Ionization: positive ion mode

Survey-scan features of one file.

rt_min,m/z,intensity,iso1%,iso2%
0.04,114.973,1.1e1,-,-
0.08,145.932,2.3e1,-,-
0.14,241.886,1.5e1,20,-
0.15,111.024,1.2e1,-,-
0.18,142.965,1.5e1,-,-
0.18,114.969,1.4e1,-,-
0.22,139.965,1.5e1,-,-
0.26,195.917,1.0e1,-,-
0.28,135.947,2.0e1,-,-
0.28,139.026,1.0e1,-,-
0.30,118.942,1.8e1,-,-
0.30,139.961,1.2e1,-,-
0.30,117.936,2.6e1,-,-
0.33,186.959,3.1e1,-,-
0.35,143.960,2.5e1,-,-
0.35,111.027,1.0e1,-,-
0.41,236.943,1.1e1,-,-
0.41,112.960,1.0e1,-,-
0.52,145.935,2.9e1,-,-
0.53,118.942,1.5e1,-,-
0.55,143.962,2.2e1,-,-
0.56,107.951,1.0e1,-,-
0.57,142.960,1.2e1,-,-
0.58,118.947,1.7e1,-,-
0.62,258.885,1.5e1,-,-
0.63,145.931,2.0e1,-,-
0.63,258.892,1.0e1,-,-
0.63,117.935,2.5e1,-,-
0.64,135.942,1.3e1,-,-
0.64,118.942,1.1e1,-,-
0.66,107.952,1.1e1,-,-
0.68,146.167,4.4e1,-,-
0.68,129.139,1.0e1,-,-
0.68,112.114,1.0e1,-,-
0.70,100.025,4.8e1,-,-
0.70,445.832,4.7e1,-,-
0.70,584.895,4.4e1,-,-
0.70,450.901,3.9e1,-,-
0.70,123.042,3.8e1,-,-
0.70,614.866,3.7e1,-,-
0.70,611.893,3.4e1,-,-
0.70,297.942,2.5e1,-,-
0.70,156.017,2.1e1,-,-
0.70,583.890,1.7e1,-,-
0.71,441.877,5.4e1,-,-
0.71,412.922,5.3e1,-,-
0.71,555.861,5.0e1,-,-
0.71,452.900,4.6e1,-,-
0.71,483.857,4.4e1,-,-
0.71,557.861,4.1e1,-,-
0.71,443.871,3.7e1,-,-
0.71,556.857,3.7e1,-,-
0.71,610.887,3.6e1,-,-
0.71,528.886,3.4e1,-,-
0.71,222.910,3.1e1,-,-
0.71,152.038,2.6e1,-,-
0.71,145.942,1.7e1,-,-
0.71,868.831,1.6e1,-,-
0.71,110.320,1.1e1,-,-
0.71,656.839,1.0e1,-,-
0.72,612.888,4.8e1,-,-
0.72,296.943,4.6e1,-,-
0.72,496.911,3.6e1,-,-
0.72,105.005,3.5e1,-,-
0.72,115.991,2.6e1,-,-
0.72,185.962,2.5e1,-,-
0.72,756.833,2.5e1,-,-
0.72,843.831,1.3e1,-,-
0.72,470.920,1.0e1,-,-
0.73,527.880,5.4e1,-,-
0.73,132.999,3.3e1,-,-
0.73,117.946,3.0e1,-,-
0.74,215.915,5.3e1,-,-
0.79,1454.299,5.4e1,-,-
0.80,1510.271,4.4e1,-,-
0.83,204.874,4.7e1,-,-
0.83,133.063,3.7e1,-,-
0.83,430.780,3.7e1,-,-
0.84,134.046,5.3e1,-,-
0.85,298.992,4.6e1,-,-
0.85,120.067,4.4e1,-,-
0.86,177.063,4.5e1,-,-
0.87,118.088,4.1e1,-,-
0.87,252.975,3.8e1,-,-
0.89,203.050,3.3e1,-,-
0.89,221.030,1.6e1,-,-
0.89,332.939,1.5e1,-,-
0.90,591.051,3.3e1,-,-
0.94,686.242,4.4e1,-,-
0.94,204.090,4.2e1,-,-
0.94,109.030,4.1e1,-,-
0.94,708.236,3.6e1,-,-
0.94,115.039,3.1e1,-,-
0.94,1422.386,2.6e1,-,-
0.95,1048.293,5.2e1,-,-
0.95,1080.269,5.1e1,-,-
0.95,112.049,4.0e1,-,-
0.95,306.130,3.5e1,-,-
0.95,337.082,2.8e1,-,-
0.95,219.097,2.5e1,-,-
0.95,664.117,2.1e1,-,-
0.95,189.044,1.6e1,-,-
0.96,136.064,4.9e1,-,-
0.96,264.022,3.7e1,-,-
0.96,370.079,3.0e1,-,-
0.96,673.169,5.4e1,-,-
0.96,836.123,5.0e1,-,-
0.96,1201.233,4.4e1,-,-
0.96,1545.369,2.3e1,-,-
0.96,354.107,2.0e1,-,-
0.97,777.137,2.3e1,-,-
0.97,531.967,1.2e1,-,-
0.97,120.066,1.1e1,-,-
0.98,247.044,5.4e1,-,-
0.98,519.003,3.3e1,-,-
0.98,874.088,2.8e1,-,-
0.99,210.943,3.3e1,-,-
0.99,501.030,2.8e1,-,-
1.00,531.066,2.9e1,-,-
1.00,306.003,2.4e1,-,-
1.00,494.017,1.7e1,-,-
1.01,116.074,1.0e1,-,-
1.01,495.018,4.1e1,-,-
1.01,185.005,2.9e1,-,-
1.01,1201.260,1.5e1,-,-
1.03,128.954,1.2e1,-,-
1.05,277.031,4.1e1,-,-
1.05,247.040,3.9e1,-,-
1.05,285.916,1.1e1,-,-
1.06,157.012,2.5e1,-,-
1.08,115.041,1.8e1,-,-
1.08,322.083,1.8e1,-,-
1.10,130.049,3.2e1,-,-
1.10,130.971,1.5e1,-,-
1.11,130.053,3.5e1,-,-
1.11,147.080,1.1e1,-,-
1.12,277.034,4.2e1,-,-
1.12,286.921,1.6e1,-,-
1.12,247.046,4.8e1,-,-
1.12,322.969,3.5e1,-,-
1.12,148.062,3.5e1,-,-
1.12,205.952,3.1e1,-,-
1.12,231.972,2.2e1,-,-
1.13,531.072,1.9e1,-,-
1.13,229.972,1.5e1,-,-
1.13,138.055,1.3e1,-,-
1.14,334.969,2.0e1,-,-
1.15,277.107,1.0e1,-,-
1.17,362.997,3.9e1,-,-
1.17,202.958,1.2e1,-,-
1.18,259.964,1.1e1,-,-
1.18,230.994,1.0e1,-,-
1.19,276.121,4.4e1,-,-
1.19,148.064,3.4e1,-,-
1.19,325.038,3.0e1,-,-
1.19,147.074,1.7e1,-,-
1.21,113.966,3.4e1,-,-
1.21,130.965,2.0e1,-,-
1.22,242.992,2.6e1,-,-
1.22,130.970,2.4e1,-,-
1.23,348.071,1.3e1,-,-
1.24,281.056,1.1e1,-,-
1.24,487.058,1.0e1,-,-
1.25,365.107,3.5e1,-,-
1.25,127.039,1.4e1,-,-
1.27,152.057,5.4e1,-,-
1.28,382.086,1.7e1,-,-
1.29,247.044,2.6e1,-,-
1.29,396.041,2.1e1,-,-
1.29,495.025,1.1e1,-,-
1.30,101.022,1.7e1,-,-
1.30,273.984,1.4e1,-,-
1.31,112.052,3.5e1,-,-
1.31,308.092,2.7e1,-,-
1.31,130.093,2.3e1,-,-
1.32,136.063,5.2e1,-,-
1.32,203.053,1.0e1,-,-
1.33,242.993,3.4e1,-,-
1.33,143.033,1.1e1,-,-
1.34,247.040,2.6e1,-,-
1.34,124.040,1.5e1,-,-
1.36,128.951,3.6e1,-,-
1.37,189.041,1.3e1,-,-
1.40,322.084,1.5e1,-,-
1.40,128.954,2.6e1,-,-
1.40,307.035,1.3e1,-,-
1.42,104.052,3.3e1,-,-
1.42,381.082,2.8e1,-,-
1.42,127.040,1.0e1,-,-
1.43,273.947,1.4e1,-,-
1.43,123.056,1.0e1,-,-
1.45,223.069,1.2e1,-,-
1.46,175.022,1.2e1,-,-
1.47,461.957,1.2e1,-,-
1.48,148.058,1.7e1,-,-
1.48,118.089,1.2e1,-,-
1.48,428.041,1.0e1,-,-
1.49,141.016,3.2e1,-,-
1.49,143.033,2.8e1,-,-
1.49,244.989,1.1e1,-,-
